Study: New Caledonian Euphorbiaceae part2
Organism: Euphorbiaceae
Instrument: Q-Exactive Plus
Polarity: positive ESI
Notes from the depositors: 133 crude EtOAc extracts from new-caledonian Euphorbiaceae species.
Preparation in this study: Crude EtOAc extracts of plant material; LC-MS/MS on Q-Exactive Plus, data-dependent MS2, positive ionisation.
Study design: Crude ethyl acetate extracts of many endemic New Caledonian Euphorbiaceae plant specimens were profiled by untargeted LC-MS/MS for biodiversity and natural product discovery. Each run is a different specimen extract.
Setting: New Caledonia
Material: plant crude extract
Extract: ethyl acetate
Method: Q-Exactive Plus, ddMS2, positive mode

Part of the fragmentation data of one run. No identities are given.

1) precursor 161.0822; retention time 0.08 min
161.082: 100
120.056: 89
93.045: 68
68.050: 39
121.064: 34
105.070: 26
96.045: 26
95.061: 22
54.035: 20
119.061: 20
119.086: 18
134.071: 17
133.102: 10
79.030: 10
111.056: 8
69.045: 7
133.065: 6
92.050: 4
116.918: 4

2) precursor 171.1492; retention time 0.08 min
89.071: 100
171.149: 70
72.045: 69
83.086: 19

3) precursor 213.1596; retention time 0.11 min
88.076: 100
213.160: 10
114.055: 6
107.032: 5

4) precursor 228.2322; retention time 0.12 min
228.232: 100
65.052: 28
65.048: 15
57.071: 12
53.968: 6
125.048: 6
106.994: 5

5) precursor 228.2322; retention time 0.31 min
228.232: 100
65.291: 24
65.294: 14
67.613: 6
108.815: 6
73.830: 6
109.129: 6
198.492: 6
73.824: 5

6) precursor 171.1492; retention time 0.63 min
89.071: 100
171.149: 81
72.045: 67
83.086: 21

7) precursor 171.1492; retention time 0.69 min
89.071: 100
171.149: 77
72.045: 62
83.086: 30
65.018: 28

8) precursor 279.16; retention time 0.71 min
149.023: 100
65.050: 16
71.086: 9
219.057: 4

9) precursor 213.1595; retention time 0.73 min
88.076: 100
213.160: 18
65.913: 11
65.909: 7
114.056: 5

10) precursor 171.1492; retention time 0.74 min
89.071: 100
171.149: 83
72.045: 80
83.086: 16

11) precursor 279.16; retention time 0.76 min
149.023: 100

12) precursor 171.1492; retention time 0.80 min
89.071: 100
171.149: 74
72.045: 66
83.086: 21
55.055: 5

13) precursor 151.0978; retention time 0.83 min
151.098: 100
111.079: 75
110.072: 53
67.030: 28
69.045: 19
68.033: 19
124.087: 19
109.076: 16
134.071: 14
68.050: 11
83.061: 9
110.083: 7
135.092: 7
93.070: 6
122.071: 6
95.086: 6
84.056: 5
93.045: 5
135.104: 4
95.061: 4
82.065: 4
123.092: 4

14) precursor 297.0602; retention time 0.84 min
167.034: 100
183.029: 49
207.029: 40
85.029: 32
233.044: 25
195.029: 25
249.039: 24
205.049: 22
179.034: 22
219.028: 20
191.034: 20
261.039: 18
221.044: 18
193.049: 17
175.039: 15
69.034: 14
215.034: 11
181.013: 11
209.044: 10
279.049: 10
243.029: 9
231.028: 8

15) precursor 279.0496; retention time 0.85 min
205.049: 100
233.044: 100
207.029: 88
215.034: 78
159.044: 70
187.039: 61
261.039: 47
179.034: 43
177.055: 41
85.029: 41
191.034: 37
243.029: 27
219.029: 27
163.039: 23
203.034: 22
177.018: 22
199.039: 21
279.049: 19
249.039: 19
61.011: 17
217.049: 17
181.013: 15

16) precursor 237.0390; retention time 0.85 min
191.034: 100
219.029: 82
163.039: 40
147.044: 14
192.037: 10
220.032: 9
175.039: 6
79.022: 5
209.044: 4
119.049: 4

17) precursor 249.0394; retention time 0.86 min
181.013: 100
203.034: 52
231.029: 48
175.039: 43
147.044: 27
221.044: 23
193.050: 21
249.039: 14
165.055: 13
188.925: 12
179.034: 10
170.914: 7
182.016: 7
55.019: 6
177.018: 5
204.037: 5
139.039: 5
119.049: 5
232.032: 4
151.039: 4

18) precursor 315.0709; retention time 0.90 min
167.034: 100
219.029: 62
177.018: 51
191.033: 45
195.029: 43
249.039: 41
207.029: 39
233.044: 33
181.013: 33
205.049: 32
85.029: 24
179.034: 21
231.029: 19
183.029: 19
215.034: 18
133.028: 16
175.039: 15
221.044: 14
237.039: 13
209.044: 12
159.044: 12
193.050: 12

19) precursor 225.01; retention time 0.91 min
62.019: 100
165.007: 70
137.012: 20
71.930: 18
61.011: 14
55.935: 12
72.938: 11
90.948: 11
146.996: 11
64.015: 11
118.925: 10
166.008: 9
183.017: 8
134.956: 8
150.951: 7
155.022: 7
178.945: 6
155.974: 5
105.917: 5
136.936: 5
151.959: 4
63.022: 4

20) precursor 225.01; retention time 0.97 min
62.019: 100
165.007: 89
137.012: 27
71.930: 18
61.011: 13
146.996: 13
90.948: 12
64.015: 12
155.022: 11
55.935: 11
166.008: 11
118.925: 10
183.017: 10
72.938: 9
134.956: 8
105.917: 7
150.951: 7
178.946: 6
136.936: 5
155.974: 5
165.054: 5
151.959: 5

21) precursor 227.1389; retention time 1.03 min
114.092: 100
96.081: 23
114.055: 20
69.070: 12
167.003: 12
72.081: 12
71.086: 11
97.065: 10
182.118: 9
210.112: 8
126.055: 5
86.060: 5
115.095: 4

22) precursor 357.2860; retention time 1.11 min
227.175: 100
114.091: 99
244.202: 56
357.286: 46
131.118: 35
340.259: 32
209.165: 25
96.081: 16
322.249: 12
339.275: 12
226.191: 9
228.179: 9
245.205: 5
113.107: 5
341.262: 5

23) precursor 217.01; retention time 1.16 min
157.011: 100
61.011: 12
139.000: 8
202.026: 5
189.055: 4
105.070: 4

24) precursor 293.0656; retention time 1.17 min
219.065: 100
159.044: 85
187.039: 84
221.045: 83
247.060: 82
215.034: 74
193.050: 49
263.055: 48
85.029: 46
195.029: 36
275.055: 35
293.065: 35
205.050: 33
216.041: 31
233.044: 30
204.042: 26
191.034: 26
191.070: 25
232.037: 25
217.049: 21
229.050: 19
243.029: 17

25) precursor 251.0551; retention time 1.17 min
205.050: 100
233.045: 67
177.055: 34
219.029: 34
191.034: 25
175.039: 21
147.044: 13
206.053: 9
173.023: 8
234.048: 7
190.026: 7
119.049: 6
149.060: 5
145.029: 5
162.031: 4

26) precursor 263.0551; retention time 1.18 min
195.029: 100
245.045: 42
175.039: 35
217.050: 27
147.044: 20
230.021: 18
235.060: 17
189.055: 15
207.065: 15
227.034: 14
202.026: 11
263.055: 11
220.037: 10
193.050: 10
192.042: 9
161.060: 8
180.005: 8
153.055: 7
203.034: 7
179.071: 7
55.019: 7
174.032: 7

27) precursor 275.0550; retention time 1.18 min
159.044: 100
187.039: 89
219.065: 82
233.045: 51
205.050: 49
247.060: 46
275.055: 42
215.034: 41
204.042: 30
191.070: 26
216.042: 25
232.037: 25
229.050: 23
257.045: 19
179.034: 18
131.049: 18
260.032: 17
176.047: 17
177.055: 14
243.029: 12
207.029: 10
188.044: 9

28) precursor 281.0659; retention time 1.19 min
197.044: 100
175.039: 56
207.065: 49
235.060: 48
245.044: 35
263.055: 34
193.049: 30
179.034: 23
147.044: 20
217.049: 15
195.029: 13
179.070: 13
153.054: 12
205.049: 12
221.044: 11
219.065: 10
227.034: 10
192.042: 10
97.029: 9
189.054: 7
198.048: 7
220.036: 6

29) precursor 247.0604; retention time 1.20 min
187.039: 100
159.044: 97
219.065: 96
215.034: 70
247.060: 62
204.042: 44
232.036: 33
191.070: 24
131.049: 24
176.047: 20
205.049: 19
229.049: 12
220.068: 11
188.043: 11
177.054: 10
216.037: 7
160.047: 7
201.054: 7
179.034: 7

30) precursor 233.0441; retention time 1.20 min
205.049: 100
233.044: 57
177.054: 28
190.026: 25
162.031: 14
218.021: 13
206.053: 10
173.023: 8
145.028: 5

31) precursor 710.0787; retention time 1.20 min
322.985: 100
321.977: 83
334.985: 51
418.020: 46
333.977: 35
400.010: 19
221.045: 15
281.982: 13
315.967: 13
266.959: 12
287.972: 11
307.962: 11
303.966: 11
279.966: 9
401.016: 9
263.971: 8
339.988: 8
319.962: 7
306.954: 7
364.995: 7
352.996: 7
280.974: 7

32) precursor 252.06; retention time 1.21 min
205.050: 100
233.045: 65
177.055: 38
219.029: 37
206.054: 30
191.034: 26
175.039: 21
234.048: 20
147.044: 15
220.033: 9
178.058: 9
173.024: 9
190.026: 9
119.050: 8
192.039: 8
145.029: 6
162.031: 6
149.060: 5
176.043: 5
163.039: 4

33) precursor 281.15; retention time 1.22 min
281.147: 100
197.045: 20
153.100: 19
175.039: 12
235.060: 11
207.065: 11
263.055: 8
245.044: 7
193.050: 7
179.034: 5
147.044: 4
153.055: 4
217.049: 3
179.070: 3
195.029: 3
221.044: 3
205.050: 2
219.065: 2
227.034: 2
198.048: 2
203.034: 1
192.041: 1

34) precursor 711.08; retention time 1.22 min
322.984: 100
334.985: 49
321.977: 36
418.020: 20
333.977: 14
323.988: 13
221.044: 11
307.961: 10
335.989: 8
319.962: 8
400.010: 8
281.982: 7
279.967: 7
266.959: 7
401.016: 7
419.021: 6
352.994: 6
315.965: 6
209.044: 6
282.989: 6
364.995: 6
280.973: 6

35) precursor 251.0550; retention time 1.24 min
205.049: 100
233.044: 65
219.029: 37
177.055: 32
191.034: 24
175.039: 18
147.044: 14
206.053: 9
173.023: 7
234.048: 6
190.026: 6
119.049: 6
145.028: 4
192.040: 4

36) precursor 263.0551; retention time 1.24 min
195.029: 100
245.044: 42
175.039: 33
217.050: 27
147.044: 20
230.021: 18
235.060: 15
207.065: 15
189.054: 14
227.034: 13
202.026: 12
220.037: 10
263.055: 10
196.032: 9
193.050: 9
192.042: 9
203.033: 8
179.070: 8
180.005: 7
161.060: 6
55.019: 6
174.031: 6

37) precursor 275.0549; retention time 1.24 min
260.031: 100
159.044: 94
187.039: 92
219.065: 87
275.055: 78
233.044: 55
205.049: 54
247.060: 53
215.034: 44
204.042: 34
232.036: 34
191.070: 25
229.049: 22
131.049: 19
216.041: 18
179.034: 17
257.045: 16
177.055: 14
176.047: 14
243.028: 12
207.029: 11
188.045: 10

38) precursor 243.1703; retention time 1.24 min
114.092: 100
85.065: 33
113.060: 24
131.118: 13
115.095: 5

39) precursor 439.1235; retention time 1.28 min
277.070: 100
221.044: 81
247.060: 58
83.050: 45
259.060: 36
233.044: 35
249.076: 33
289.071: 27
69.034: 26
111.044: 24
289.034: 22
103.039: 21
249.039: 20
219.065: 20
231.065: 19
209.044: 18
271.060: 11
301.069: 10
205.050: 10
85.029: 9
235.024: 8
171.023: 8

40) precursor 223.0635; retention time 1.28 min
87.044: 100
119.016: 96
105.001: 72
62.019: 54
55.019: 18
77.006: 10
71.930: 8
191.034: 6
61.011: 6
90.948: 6
55.935: 6
118.925: 5
72.938: 5
155.975: 5
167.034: 5
137.027: 5
178.946: 4

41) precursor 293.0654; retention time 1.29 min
219.065: 100
221.044: 84
247.060: 83
159.044: 79
215.034: 72
187.039: 71
193.049: 52
85.029: 47
275.054: 45
263.054: 45
195.029: 38
205.049: 35
233.044: 30
204.041: 29
293.065: 28
191.034: 26
191.070: 25
232.036: 23
216.041: 21
217.049: 19
229.049: 18
243.029: 17

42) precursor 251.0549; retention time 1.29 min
205.050: 100
233.044: 70
177.055: 35
219.029: 33
191.034: 26
175.039: 21
147.044: 12
206.053: 10
95.086: 10
234.047: 9
81.070: 8
190.026: 7
173.024: 6
119.049: 6
145.028: 6
149.060: 5
69.070: 5
163.039: 4
109.102: 4
192.039: 4

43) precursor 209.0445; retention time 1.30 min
177.018: 100
181.049: 61
209.044: 46
133.028: 40
203.938: 35
191.034: 27
150.031: 26
194.021: 19
185.928: 17
149.059: 17
177.054: 16
184.969: 14
109.029: 13
186.927: 9
121.065: 9
185.964: 9
167.954: 6
178.022: 5
134.919: 5
149.024: 5
121.102: 5
166.026: 4

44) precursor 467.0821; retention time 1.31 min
153.018: 100
219.029: 26
191.034: 17
249.039: 14
181.013: 13
209.044: 9
183.028: 7
154.021: 6
233.044: 6
221.044: 6
205.049: 5
207.028: 5
231.029: 5
193.050: 5
179.034: 4
237.039: 4
69.034: 4

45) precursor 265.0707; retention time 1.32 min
221.044: 100
265.070: 83
139.039: 39
247.060: 15
229.049: 14
219.065: 13
177.055: 13
191.070: 13
201.055: 12
142.950: 11
203.034: 10
205.049: 10
127.039: 9
163.039: 8
222.047: 8
97.029: 7
173.060: 7
121.028: 6
161.059: 5
181.049: 5
179.070: 5
95.086: 5

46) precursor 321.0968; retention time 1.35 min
153.054: 100
139.039: 55
163.039: 17
177.054: 8
209.080: 6
154.058: 6

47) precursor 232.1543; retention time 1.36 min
114.091: 100
214.143: 27
132.102: 19
101.060: 6
115.095: 5
55.055: 5
96.081: 4
69.070: 4

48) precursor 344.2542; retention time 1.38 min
114.092: 100
227.175: 35
131.118: 19
326.243: 15
228.159: 12
244.202: 12
327.226: 11
96.081: 6

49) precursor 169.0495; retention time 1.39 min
141.055: 100
169.049: 36
109.029: 30
126.031: 16
155.034: 15
134.920: 7
81.034: 6
142.058: 5

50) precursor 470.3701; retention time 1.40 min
114.092: 100
227.175: 91
357.286: 51
470.370: 50
209.165: 47
244.202: 47
340.259: 46
322.249: 34
453.344: 27
131.118: 24
96.081: 23
452.359: 19
226.191: 19
339.275: 14
228.159: 12
113.108: 9
358.289: 8
228.179: 8
435.332: 6
341.266: 6
245.205: 5
454.345: 5

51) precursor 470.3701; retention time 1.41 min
114.092: 100
227.175: 69
209.165: 38
244.202: 35
357.286: 30
340.258: 27
470.370: 26
322.248: 24
96.081: 22
131.118: 20
228.179: 17
358.289: 17
453.347: 15
226.191: 14
341.263: 11
452.359: 11
454.346: 10
245.205: 10
228.159: 10
210.168: 10
323.253: 10
339.276: 9

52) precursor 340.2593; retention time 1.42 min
114.092: 100
209.165: 90
96.081: 73
340.259: 58
227.175: 52
113.107: 31
322.248: 28
69.070: 14
228.159: 11
226.191: 9
210.168: 8
228.179: 5
115.095: 5

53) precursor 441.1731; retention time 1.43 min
441.173: 100
64.020: 11
204.075: 11
279.119: 6
185.042: 6
113.021: 6
259.079: 5
201.037: 4
203.052: 4
95.011: 3
112.013: 3
202.045: 3
84.019: 1
83.011: 1
205.082: 1
426.150: 1
82.039: 1
96.019: 1
243.084: 1
79.022: 1
421.220: 1
157.047: 1

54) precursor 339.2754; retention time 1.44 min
339.275: 100
114.092: 38
227.175: 17
96.081: 14
209.165: 10
226.191: 4
113.108: 4
322.248: 3
131.118: 2

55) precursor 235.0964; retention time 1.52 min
173.060: 100
185.059: 30
204.078: 19
175.075: 18
190.062: 18
202.062: 18
147.080: 17
217.085: 17
129.070: 15
145.064: 15
157.065: 10
159.044: 10
174.063: 9
105.070: 9
133.101: 8
95.086: 8
189.054: 8
189.163: 7
189.091: 7
179.107: 7
174.977: 7
119.086: 7

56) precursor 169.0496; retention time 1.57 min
141.054: 100
169.049: 38
109.029: 29
126.031: 18
137.023: 10
81.034: 6
134.920: 6
142.058: 5

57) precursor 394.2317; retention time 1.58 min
394.231: 100
266.183: 28
267.187: 3
377.205: 2

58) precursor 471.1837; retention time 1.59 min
234.086: 100
471.183: 99
259.078: 28
441.173: 16
113.021: 15
185.042: 15
235.091: 15
277.105: 12
203.053: 10
440.165: 8
201.037: 8
95.011: 8
112.013: 7
219.062: 6

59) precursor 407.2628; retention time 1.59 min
407.263: 100
349.184: 6
378.236: 4
160.822: 1
58.957: 1
194.987: 1

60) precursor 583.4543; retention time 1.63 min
114.091: 100
227.175: 62
209.165: 54
322.248: 41
340.258: 37
470.369: 32
357.285: 31
583.453: 31
244.202: 30
226.191: 26
96.081: 24
228.160: 22
453.343: 22
565.443: 19
566.429: 18
339.275: 17
131.118: 13
452.359: 11
435.333: 10
113.108: 10
341.245: 6
210.149: 5

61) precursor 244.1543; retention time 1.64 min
114.092: 100
85.065: 64
113.060: 40
132.102: 16
115.095: 5

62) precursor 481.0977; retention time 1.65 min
153.018: 100
233.044: 24
191.034: 14
195.029: 14
263.054: 10
197.044: 8
205.049: 8
245.044: 8
219.065: 8
223.060: 7
154.021: 6
175.039: 6
251.055: 5
193.050: 5
215.034: 5
69.034: 5

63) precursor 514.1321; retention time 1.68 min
514.131: 100
367.099: 48
230.042: 45
374.084: 36
325.089: 31
169.047: 23
358.089: 18
170.021: 16
162.029: 13
272.053: 12
184.037: 11
185.043: 9
227.053: 8
368.101: 3
65.920: 3
375.089: 3
349.088: 3
65.916: 3
141.052: 3
167.032: 3
302.063: 3
307.080: 3
